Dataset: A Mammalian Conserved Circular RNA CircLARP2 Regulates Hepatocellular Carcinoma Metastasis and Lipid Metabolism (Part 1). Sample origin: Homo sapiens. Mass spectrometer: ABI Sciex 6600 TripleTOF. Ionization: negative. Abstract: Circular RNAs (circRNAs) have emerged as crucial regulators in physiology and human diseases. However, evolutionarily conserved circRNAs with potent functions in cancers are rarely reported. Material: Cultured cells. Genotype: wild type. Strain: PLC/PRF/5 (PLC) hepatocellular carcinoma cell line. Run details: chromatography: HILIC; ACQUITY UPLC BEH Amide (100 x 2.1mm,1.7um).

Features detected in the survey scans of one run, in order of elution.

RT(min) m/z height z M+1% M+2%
2.76 266.0902 2.4e3 1 21 -
2.76 452.1230 2.2e3 - - -
2.76 182.1547 1.9e3 - - -
2.76 255.1122 1.8e3 - - -
2.76 416.2226 1.6e3 - - -
2.76 673.5340 1.6e3 - - -
2.76 132.8989 1.6e3 - - -
2.76 497.1629 1.6e3 - - -
2.76 281.2493 1.4e3 - - -
2.76 373.1037 1.3e3 - - -
2.76 612.2462 1.2e3 - - -
2.76 531.2890 1.1e3 - - -
2.77 333.0920 4.9e3 - - -
2.77 259.1124 3.2e3 - - -
2.77 610.2283 2.0e3 - - -
2.77 289.1034 1.9e3 - - -
2.77 231.0276 1.6e3 - - -
2.77 586.2299 1.4e3 - - -
2.77 293.1021 1.3e3 - - -
2.77 493.1125 1.3e3 1 49 -
2.77 170.9948 1.1e3 - - -
2.78 528.2728 7.6e3 1 30 -
2.78 250.0989 4.2e3 - - -
2.78 395.1336 3.8e3 - - -
2.78 329.1906 1.9e3 1 36 -
2.78 213.0176 1.8e3 - - -
2.78 322.0943 1.6e3 - - -
2.78 306.0761 1.6e3 - - -
2.78 323.0926 1.3e3 - - -
2.78 225.1233 1.2e3 - - -
2.78 130.0879 1.2e3 - - -
2.79 207.0133 1.0e4 1 13 6
2.79 305.0629 9.5e3 - - -
2.79 224.0267 4.3e3 - - -
2.79 395.1385 3.8e3 - - -
2.79 315.0880 2.9e3 - - -
2.79 135.8965 2.0e3 - - -
2.79 261.1340 1.6e3 - - -
2.79 301.1229 1.4e3 - - -
2.79 526.2565 1.4e3 - - -
2.79 233.0261 1.2e3 - - -
2.80 244.0946 3.4e3 - - -
2.80 324.0817 2.8e3 - - -
2.81 250.0953 4.4e3 - - -
2.81 206.0153 3.3e3 - - -
2.81 331.1312 3.0e3 - - -
2.81 354.0714 2.8e3 - - -
2.81 795.6387 2.6e3 - - -
2.81 324.0864 2.5e3 - - -
2.81 197.0918 2.4e3 - - -
2.81 381.1281 2.3e3 - - -
2.81 246.0931 1.8e3 - - -
2.81 542.1769 1.7e3 - - -
2.81 449.1252 1.5e3 - - -
2.81 407.0369 1.4e3 - - -
2.81 337.0566 1.3e3 - - -
2.81 177.0332 1.3e3 - - -
2.81 499.1062 1.2e3 - - -
2.81 325.0821 1.2e3 - - -
2.81 414.0739 1.1e3 - - -
2.83 355.0662 6.2e3 - - -
2.83 163.0061 4.9e3 1 17 -
2.83 740.5483 2.4e3 - - -
2.83 500.1075 2.1e3 - - -
2.83 277.0891 1.9e3 - - -
2.83 847.6471 1.8e3 - - -
2.83 408.0362 1.8e3 - - -
2.83 356.0767 1.6e3 - - -
2.83 412.1429 1.6e3 - - -
2.83 845.6300 1.5e3 1 47 -
2.83 353.0476 1.2e3 - - -
2.84 689.5567 7.2e3 - - -
2.84 192.0517 5.5e3 - - -
2.84 498.2886 4.4e3 - - -
2.84 211.1082 4.1e3 - - -
2.84 334.1085 3.0e3 - - -
2.84 797.6508 2.6e3 1 64 -
2.84 135.8938 2.4e3 - - -
2.84 769.6263 1.6e3 1 45 -
2.84 160.8430 1.4e3 - - -
2.84 363.0524 1.3e3 - - -
2.84 177.0399 1.1e3 - - -
2.85 511.3020 2.3e3 - - -
2.85 328.9974 1.9e3 - - -
2.85 130.8879 1.7e3 - - -
2.85 146.8658 1.5e3 - - -
2.85 405.0437 1.2e3 - - -
2.85 711.5163 1.2e3 - - -
2.86 273.1262 1.9e3 - - -
2.86 420.3229 1.4e3 - - -
2.86 227.2028 1.3e3 - - -
2.86 310.9850 1.3e3 - - -
2.87 715.5741 2.7e3 1 37 -
2.87 258.9199 2.3e3 1 25 -
2.88 713.5589 5.6e3 1 34 -
2.88 763.5571 2.5e3 - - -
2.88 418.3059 2.3e3 - - -
2.88 701.5450 1.6e3 - - -
2.90 311.1580 7.3e3 - - -
2.90 761.5811 5.5e3 1 59 -
2.90 483.2713 3.1e3 - - -
2.90 745.4993 2.5e3 1 57 51
2.90 497.2901 1.2e3 - - -
2.91 723.5205 8.3e3 1 47 37
2.91 736.5233 5.2e3 - - -
2.91 724.5168 3.6e3 - - -
2.91 180.0325 2.3e3 - - -
2.91 860.5372 2.0e3 - - -
2.91 797.4934 2.0e3 1 35 -
2.91 218.0930 2.0e3 - - -
2.91 888.5717 1.9e3 - - -
2.91 834.5258 1.7e3 - - -
2.91 465.3175 1.5e3 - - -
2.91 294.1349 1.3e3 - - -
2.91 222.0611 1.2e3 - - -
2.91 323.1036 1.2e3 - - -
2.92 307.1100 6.7e3 - - -
2.92 710.5097 5.0e3 - - -
2.92 335.1108 2.9e3 - - -
2.92 327.1364 2.8e3 - - -
2.92 795.5026 1.6e3 1 61 -
2.92 229.1336 1.5e3 - - -
2.92 308.1184 1.3e3 - - -
2.92 342.2396 1.2e3 - - -
2.92 121.0289 1.2e3 - - -
2.92 391.0710 1.1e3 - - -
2.92 344.1423 1.1e3 - - -
2.93 492.3438 4.4e3 1 25 -
2.93 392.2932 2.7e3 - - -
2.93 206.0809 2.7e3 - - -
2.93 514.3083 1.5e3 - - -
2.94 234.0641 5.1e3 - - -
2.94 338.1227 1.8e3 - - -
2.94 294.0834 1.3e3 - - -
2.96 337.1242 8.7e3 - - -
2.96 198.9540 5.5e3 - - -
2.96 234.0612 4.8e3 - - -
2.96 401.1609 4.3e3 - - -
2.96 479.1504 2.3e3 - - -
2.96 229.0639 2.3e3 - - -
2.96 317.1142 2.0e3 - - -
2.96 245.0961 1.9e3 - - -
2.96 490.3269 1.6e3 - - -
2.97 140.0089 3.9e3 - - -
2.97 417.1265 2.4e3 - - -
2.97 317.1193 2.1e3 - - -
2.97 146.8679 1.8e3 - - -
2.97 308.0396 1.5e3 - - -
2.98 97.0041 5.7e3 1 7 -
2.98 163.0434 5.0e3 - - -
2.98 514.3021 2.4e3 1 26 38
2.98 508.3351 1.5e3 - - -
2.98 186.0567 1.5e3 - - -
2.98 390.1000 1.4e3 - - -
2.98 193.0106 1.1e3 - - -
2.98 248.9705 1.1e3 - - -
2.99 609.1829 5.9e3 1 29 -
2.99 645.1593 2.3e3 1 33 41
2.99 259.1100 1.2e3 - - -
2.99 432.3128 1.1e3 - - -
3.01 376.2265 3.0e3 1 25 -
3.01 331.0796 1.4e3 - - -
3.02 376.2196 2.5e3 - - -
3.02 164.0569 1.6e3 - - -
3.02 860.6126 1.2e3 - - -
3.02 197.9583 1.2e3 - - -
3.03 359.0766 8.5e3 1 20 6
3.03 552.3090 4.0e3 1 39 -
3.03 894.5744 3.1e3 1 45 -
3.03 554.3238 1.6e3 - - -
3.03 442.1467 1.6e3 - - -
3.03 237.1230 1.4e3 - - -
3.03 534.3538 1.2e3 - - -
3.03 302.9269 1.2e3 - - -
3.04 464.3148 8.2e3 1 27 -
3.04 303.1368 7.9e3 1 15 -
3.04 328.1190 6.9e3 - - -
3.04 119.0361 6.3e3 1 7 -
3.04 602.2998 2.6e3 - - -
3.04 579.1746 1.9e3 1 36 -
3.04 327.1364 1.6e3 - - -
3.04 604.3097 1.5e3 - - -
3.04 615.1474 1.3e3 1 34 -
3.06 526.2921 4.5e3 1 33 -
3.06 371.2557 3.5e3 - - -
3.06 502.2924 2.4e3 1 29 -
3.06 868.5570 2.3e3 1 55 49
3.06 582.2387 2.0e3 1 35 59
3.06 762.4242 1.6e3 - - -
3.06 356.2537 1.1e3 - - -
3.07 507.3267 7.2e3 - - -
3.07 508.3397 5.9e3 1 22 -
3.07 560.3337 1.4e3 - - -
3.07 520.2589 1.2e3 - - -
3.08 318.0941 2.8e3 1 28 -
3.08 450.2981 1.7e3 - - -
3.08 337.1165 1.4e3 - - -
3.09 494.2413 2.9e3 1 30 46
3.09 229.1348 2.1e3 - - -
3.09 376.1365 1.8e3 1 30 -
